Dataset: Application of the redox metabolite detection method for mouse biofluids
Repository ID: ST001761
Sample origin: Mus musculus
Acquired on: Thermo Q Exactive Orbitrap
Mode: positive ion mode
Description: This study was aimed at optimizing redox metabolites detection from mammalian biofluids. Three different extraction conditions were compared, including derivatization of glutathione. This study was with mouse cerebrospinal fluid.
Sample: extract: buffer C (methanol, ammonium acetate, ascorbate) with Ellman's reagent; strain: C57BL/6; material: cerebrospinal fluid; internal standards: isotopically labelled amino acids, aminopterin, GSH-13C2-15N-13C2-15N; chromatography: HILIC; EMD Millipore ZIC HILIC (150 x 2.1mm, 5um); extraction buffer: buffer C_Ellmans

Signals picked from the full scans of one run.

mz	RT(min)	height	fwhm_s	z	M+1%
332.005	9.83	3.1e4	26	-	-
186.185	9.83	3.0e4	39	-	-
399.144	9.85	1.1e5	16	-	-
505.069	9.85	7.6e4	16	-	-
530.055	9.85	4.2e4	11	-	-
285.119	9.85	3.9e4	10	-	-
145.985	9.85	2.7e4	26	-	-
214.059	9.88	6.5e4	12	-	-
196.980	9.88	5.0e4	19	-	-
207.061	9.88	2.7e4	11	-	-
464.144	9.88	2.5e4	9	-	-
369.038	9.90	4.6e4	17	-	-
264.090	9.90	4.3e4	14	-	-
124.112	9.90	3.4e4	36	-	-
153.091	9.90	3.1e4	43	-	-
518.432	9.90	3.1e4	23	-	-
367.098	9.90	2.4e4	12	-	-
223.064	9.90	2.4e4	15	-	-
216.985	9.90	2.4e4	7	-	-
186.160	9.90	2.2e4	11	-	-
113.071	9.93	1.0e5	16	-	-
465.376	9.93	6.6e4	81	-	-
408.272	9.93	5.5e4	42	-	-
134.045	9.93	5.4e4	13	-	-
437.345	9.93	5.3e4	61	-	-
192.087	9.93	5.2e4	25	-	-
125.107	9.93	5.1e4	50	-	-
116.071	9.93	4.9e4	18	-	-
570.457	9.93	4.7e4	45	-	-
116.107	9.93	4.7e4	83	-	-
472.339	9.93	4.5e4	104	-	-
125.038	9.93	4.5e4	50	-	-
415.211	9.93	4.4e4	48	-	-
141.066	9.93	4.3e4	20	-	-
252.159	9.93	4.3e4	35	-	-
624.936	9.93	4.1e4	20	-	-
374.062	9.93	3.9e4	38	-	-
173.201	9.93	3.9e4	42	-	-
115.087	9.93	3.8e4	13	-	-
476.321	9.93	3.7e4	26	-	-
431.384	9.93	3.4e4	48	-	-
400.305	9.93	3.3e4	33	-	-
308.279	9.93	3.2e4	13	-	-
143.118	9.93	3.1e4	43	-	-
143.154	9.93	3.0e4	37	-	-
168.123	9.93	3.0e4	31	-	-
70.065	9.93	2.5e4	7	-	-
354.284	9.93	2.4e4	15	-	-
210.196	9.95	1.2e5	70	-	-
476.394	9.95	9.4e4	173	1	33
148.080	9.95	8.5e4	17	-	-
87.092	9.95	7.6e4	33	-	-
222.097	9.95	6.4e4	30	-	-
173.021	9.95	6.3e4	10	-	-
74.094	9.95	6.0e4	17	-	-
477.080	9.95	5.7e4	24	-	-
132.102	9.95	5.3e4	164	-	-
350.326	9.95	5.3e4	94	-	-
131.118	9.95	5.2e4	61	-	-
294.227	9.95	4.7e4	62	-	-
126.103	9.95	4.4e4	71	-	-
195.003	9.95	3.9e4	10	-	-
310.113	9.95	3.8e4	7	-	-
140.118	9.95	3.7e4	45	-	-
124.041	9.95	3.6e4	41	-	-
512.415	9.95	3.5e4	43	-	-
149.060	9.95	3.4e4	33	-	-
274.103	9.95	3.3e4	50	-	-
422.337	9.95	3.0e4	22	-	-
618.928	9.95	2.9e4	10	-	-
238.180	9.95	2.9e4	16	-	-
106.086	9.95	2.7e4	26	-	-
628.550	9.95	2.6e4	15	-	-
220.081	9.95	2.6e4	8	-	-
226.097	9.95	2.6e4	19	-	-
144.987	9.98	1.1e5	49	-	-
580.322	9.98	6.3e4	42	-	-
488.300	9.98	5.6e4	181	-	-
342.043	9.98	5.1e4	24	-	-
562.962	9.98	4.1e4	9	-	-
340.267	9.98	3.9e4	52	-	-
520.436	9.98	3.8e4	30	-	-
312.228	9.98	3.4e4	24	-	-
292.113	9.98	2.9e4	21	-	-
297.057	10.00	6.0e4	46	-	-
380.241	10.00	4.9e4	277	-	-
166.097	10.00	4.9e4	121	-	-
269.044	10.00	4.7e4	41	-	-
121.040	10.00	3.8e4	48	-	-
309.227	10.00	2.4e4	17	-	-
223.119	10.04	8.9e4	15	-	-
115.123	10.04	8.5e4	77	-	-
150.128	10.04	6.4e4	70	-	-
372.065	10.04	4.7e4	43	-	-
110.071	10.04	4.5e4	19	-	-
211.019	10.04	3.8e4	43	-	-
177.087	10.04	3.6e4	30	-	-
255.118	10.04	3.4e4	10	-	-
305.268	10.04	3.2e4	45	-	-
185.165	10.04	3.1e4	48	-	-
251.034	10.08	8.0e4	39	-	-
600.519	10.08	4.9e4	51	-	-
303.082	10.08	4.7e4	28	-	-
367.012	10.11	9.0e4	35	-	-
441.018	10.11	7.5e4	25	-	-
332.045	10.11	6.0e4	29	-	-
401.000	10.11	5.8e4	34	-	-
245.113	10.11	4.6e4	20	-	-
379.018	10.11	3.6e4	15	-	-
117.102	10.11	3.5e4	50	-	-
190.050	10.11	2.2e4	11	-	-
224.076	10.15	1.2e5	19	-	-
385.022	10.15	9.9e4	27	-	-
337.087	10.15	9.4e4	27	-	-
256.102	10.15	9.2e4	15	-	-
253.103	10.15	8.7e4	30	-	-
298.100	10.15	8.5e4	13	-	-
140.126	10.15	7.1e4	48	-	-
216.014	10.15	6.0e4	11	-	-
459.029	10.15	5.9e4	20	-	-
234.025	10.15	5.9e4	11	-	-
190.035	10.15	4.9e4	9	-	-
416.001	10.15	4.8e4	13	-	-
305.050	10.15	4.5e4	28	-	-
423.008	10.15	4.2e4	22	-	-
228.071	10.15	3.6e4	11	-	-
107.070	10.15	3.5e4	9	-	-
113.060	10.15	3.2e4	41	-	-
169.122	10.15	2.9e4	17	-	-
342.997	10.15	2.7e4	9	-	-
143.107	10.15	2.6e4	17	-	-
226.159	10.15	2.4e4	9	-	-
397.028	10.15	2.3e4	9	-	-
256.030	10.18	1.1e5	29	-	-
205.082	10.18	5.5e4	11	-	-
481.011	10.18	5.5e4	20	-	-
463.000	10.18	5.4e4	31	-	-
337.000	10.18	4.9e4	24	-	-
253.066	10.18	4.8e4	41	-	-
428.083	10.18	4.7e4	20	-	-
215.016	10.18	4.7e4	23	-	-
156.029	10.18	4.5e4	36	-	-
272.007	10.18	3.6e4	20	-	-
166.064	10.18	3.6e4	11	-	-
209.077	10.18	3.1e4	17	-	-
149.060	10.18	2.8e4	11	-	-
176.066	10.22	9.5e4	13	-	-
270.982	10.22	5.8e4	38	-	-
228.018	10.22	4.6e4	34	-	-
274.040	10.22	4.4e4	27	-	-
188.053	10.22	4.2e4	15	-	-
487.028	10.22	4.1e4	20	-	-
288.032	10.22	4.1e4	20	-	-
208.045	10.22	4.0e4	29	-	-
114.066	10.22	3.7e4	15	-	-
101.060	10.22	3.4e4	17	-	-
229.235	10.22	2.8e4	11	-	-
469.017	10.26	1.1e5	37	-	-
275.087	10.26	9.0e4	17	-	-
167.081	10.26	6.4e4	71	-	-
445.978	10.26	6.3e4	15	-	-
231.011	10.26	6.2e4	15	-	-
388.181	10.26	5.9e4	28	-	-
416.373	10.26	5.4e4	190	-	-
372.065	10.26	4.6e4	87	-	-
206.066	10.26	4.5e4	56	-	-
129.066	10.26	4.1e4	17	-	-
312.167	10.26	4.0e4	37	-	-
611.183	10.26	3.9e4	72	-	-
210.007	10.26	3.6e4	15	-	-
327.077	10.26	3.5e4	22	-	-
102.091	10.26	3.4e4	42	-	-
708.487	10.26	3.3e4	11	-	-
256.263	10.26	3.3e4	179	-	-
127.087	10.26	2.9e4	20	-	-
189.123	10.26	2.8e4	13	-	-
546.463	10.26	2.8e4	11	-	-
280.104	10.26	2.7e4	15	-	-
143.081	10.26	2.6e4	9	-	-
278.086	10.29	1.0e5	15	-	-
164.103	10.29	9.7e4	17	-	-
185.092	10.29	9.1e4	11	-	-
342.139	10.29	7.6e4	11	-	-
112.039	10.29	6.3e4	24	-	-
382.989	10.29	6.1e4	39	-	-
130.086	10.29	4.9e4	129	-	-
260.076	10.29	4.5e4	17	-	-
175.083	10.29	4.5e4	11	-	-
254.086	10.29	4.4e4	9	-	-
615.227	10.29	3.1e4	15	-	-
357.282	10.29	3.0e4	37	-	-
209.003	10.33	5.2e4	15	-	-
661.030	10.33	4.0e4	28	-	-
381.079	10.37	4.8e4	26	-	-
322.124	10.37	4.0e4	17	-	-
602.020	10.37	3.2e4	9	-	-
512.415	10.37	3.0e4	61	-	-
566.027	10.37	3.0e4	15	-	-
124.040	10.37	2.6e4	11	-	-
235.092	10.40	5.7e4	15	-	-
